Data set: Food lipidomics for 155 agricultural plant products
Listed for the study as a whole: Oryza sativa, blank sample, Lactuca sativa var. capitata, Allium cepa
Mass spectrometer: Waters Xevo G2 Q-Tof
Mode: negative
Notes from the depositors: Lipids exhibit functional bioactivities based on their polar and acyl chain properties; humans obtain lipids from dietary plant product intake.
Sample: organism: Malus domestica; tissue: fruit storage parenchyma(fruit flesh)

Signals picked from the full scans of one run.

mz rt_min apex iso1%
134.038 13.55 1.6e2 -
178.977 13.56 3.6e2 -
187.862 13.56 3.1e2 -
219.849 13.56 3.0e2 -
255.820 13.56 1.8e2 -
142.883 13.56 2.3e2 -
320.717 13.57 3.0e2 -
180.925 13.58 4.5e2 -
276.738 13.59 2.6e2 -
106.038 13.59 2.0e2 -
174.955 13.59 1.7e2 -
219.846 13.59 3.8e2 -
146.036 13.59 1.3e2 -
133.016 13.60 2.6e2 -
214.882 13.61 1.1e2 -
107.026 13.61 2.5e2 -
324.712 13.61 2.1e2 -
144.881 13.62 3.2e2 -
195.809 13.62 2.1e2 -
189.859 13.62 2.1e2 -
320.718 13.63 3.7e2 -
221.843 13.63 2.9e2 -
136.862 13.63 2.5e2 -
162.838 13.64 2.2e2 -
322.715 13.64 3.3e2 -
133.010 13.64 2.8e2 -
180.924 13.65 3.9e2 -
210.950 13.65 2.2e2 -
174.956 13.65 1.4e2 -
162.841 13.66 2.7e2 -
197.810 13.66 3.1e2 -
278.746 13.66 2.2e2 -
142.878 13.67 1.6e2 -
274.744 13.67 9.9e1 -
148.052 13.67 1.4e2 -
187.861 13.68 3.2e2 -
320.719 13.68 3.0e2 -
106.041 13.68 1.9e2 -
278.739 13.68 9.9e1 -
107.023 13.69 2.2e2 -
214.877 13.69 1.4e2 -
184.951 13.69 9.1e1 -
124.052 13.69 2.2e2 -
182.834 13.69 1.2e2 -
341.051 13.69 2.4e2 -
320.713 13.70 3.8e2 -
182.928 13.71 3.7e2 -
322.715 13.71 3.0e2 -
203.940 13.72 1.6e2 -
195.811 13.72 2.3e2 -
178.976 13.72 1.8e2 -
261.886 13.73 1.6e2 -
141.869 13.73 1.3e2 -
298.998 13.74 1.6e2 -
146.963 13.74 1.4e2 -
276.732 13.74 1.9e2 -
160.839 13.75 2.5e2 -
178.981 13.75 1.6e2 -
133.009 13.76 2.4e2 -
121.042 13.76 2.1e2 -
320.718 13.77 4.2e2 -
210.945 13.77 2.5e2 -
143.864 13.77 1.2e2 -
206.967 13.78 1.2e2 -
276.739 13.78 2.4e2 -
197.812 13.78 2.2e2 -
137.007 13.78 1.0e2 -
322.717 13.79 3.0e2 -
148.050 13.79 2.6e2 -
199.807 13.79 2.6e2 -
320.713 13.79 2.4e2 -
133.014 13.80 3.0e2 -
210.952 13.80 2.4e2 -
136.865 13.80 1.2e2 -
278.736 13.80 2.1e2 -
144.886 13.80 1.4e2 -
182.922 13.80 2.9e2 -
137.010 13.80 2.8e2 -
144.877 13.81 2.5e2 -
318.722 13.81 1.9e2 -
141.873 13.81 2.4e2 -
320.719 13.82 3.9e2 -
322.711 13.82 3.3e2 -
121.039 13.82 2.2e2 -
162.841 13.82 2.0e2 -
324.714 13.84 2.4e2 -
295.043 13.84 1.0e2 -
182.921 13.85 2.5e2 -
160.842 13.85 1.8e2 -
320.710 13.86 3.5e2 -
106.041 13.86 1.9e2 -
278.741 13.86 1.8e2 -
257.818 13.86 1.5e2 -
107.026 13.86 9.3e1 -
322.713 13.87 3.8e2 -
100.934 13.87 1.4e2 -
221.843 13.87 3.4e2 -
137.009 13.87 1.9e2 -
178.977 13.88 2.2e2 -
280.739 13.88 1.7e2 -
174.952 13.88 1.3e2 -
341.051 13.88 1.8e2 -
189.859 13.89 2.8e2 -
144.883 13.89 2.4e2 -
136.862 13.90 3.6e2 -
107.024 13.90 1.9e2 -
206.970 13.91 1.8e2 -
168.884 13.91 3.2e2 -
162.839 13.91 3.0e2 -
195.813 13.91 2.0e2 -
324.712 13.91 1.5e2 -
123.057 13.91 1.3e2 -
134.037 13.91 1.1e2 -
197.808 13.92 3.5e2 -
160.842 13.92 2.8e2 -
180.923 13.93 2.4e2 -
320.715 13.93 4.3e2 -
130.040 13.93 1.9e2 -
221.848 13.94 3.5e2 -
206.974 13.94 2.0e2 -
189.859 13.95 1.4e2 -
219.845 13.96 3.9e2 -
322.716 13.96 2.6e2 -
148.050 13.96 1.3e2 -
136.863 13.96 1.4e2 -
162.839 13.97 2.5e2 -
133.017 13.97 2.0e2 -
320.716 13.97 3.9e2 -
121.044 13.97 2.0e2 -
115.003 13.98 2.1e2 -
318.718 13.98 1.5e2 -
182.921 13.98 1.5e2 -
180.927 13.98 3.1e2 -
187.864 13.98 4.1e2 -
137.006 13.99 4.6e2 -
168.885 13.99 1.6e2 -
119.023 13.99 1.2e2 -
109.042 14.00 4.3e2 -
136.049 14.00 3.5e2 -
255.822 14.00 2.2e2 -
252.999 14.00 1.0e2 -
146.033 14.01 1.1e2 -
324.713 14.01 1.0e2 -
107.024 14.02 4.4e2 -
136.863 14.02 2.7e2 -
189.859 14.02 1.7e2 -
115.004 14.02 1.3e2 -
197.812 14.03 2.7e2 -
178.976 14.03 2.2e2 -
184.952 14.03 1.8e2 -
106.041 14.03 1.6e2 -
341.058 14.03 9.5e1 -
182.916 14.03 3.0e2 -
318.724 14.03 1.2e2 -
124.048 14.04 1.4e2 -
219.849 14.04 3.7e2 -
136.859 14.04 3.7e2 -
141.869 14.04 1.5e2 -
199.804 14.05 2.5e2 -
261.892 14.05 1.8e2 -
180.923 14.05 3.7e2 -
100.932 14.05 3.4e2 -
320.712 14.05 2.4e2 -
142.882 14.05 1.7e2 -
160.841 14.06 3.9e2 -
278.739 14.06 1.4e2 -
143.034 14.06 1.0e2 -
206.971 14.06 2.7e2 -
144.880 14.07 2.9e2 -
168.889 14.08 3.6e2 -
109.041 14.08 2.2e2 -
107.028 14.08 2.8e2 -
132.868 14.09 4.4e2 -
298.998 14.09 2.6e2 -
136.865 14.09 3.1e2 -
158.974 14.09 1.5e2 -
256.956 14.11 1.3e2 -
133.040 14.11 1.2e2 -
120.054 14.11 1.3e2 -
206.975 14.13 2.9e2 -
160.839 14.13 3.1e2 -
162.835 14.13 2.8e2 -
130.039 14.13 1.3e2 -
253.000 14.13 1.2e2 -
146.936 14.14 1.5e2 -
195.810 14.14 3.5e2 -
210.950 14.14 3.0e2 -
214.879 14.14 2.2e2 -
187.858 14.14 2.4e2 -
278.744 14.14 1.8e2 -
182.919 14.14 1.7e2 -
119.026 14.15 1.6e2 -
261.897 14.15 2.0e2 -
136.863 14.15 1.7e2 -
341.050 14.16 3.4e2 -
144.882 14.16 2.9e2 -
115.004 14.16 1.3e2 -
109.041 14.16 4.6e2 -
178.977 14.16 1.6e2 -
137.012 14.17 1.5e2 -
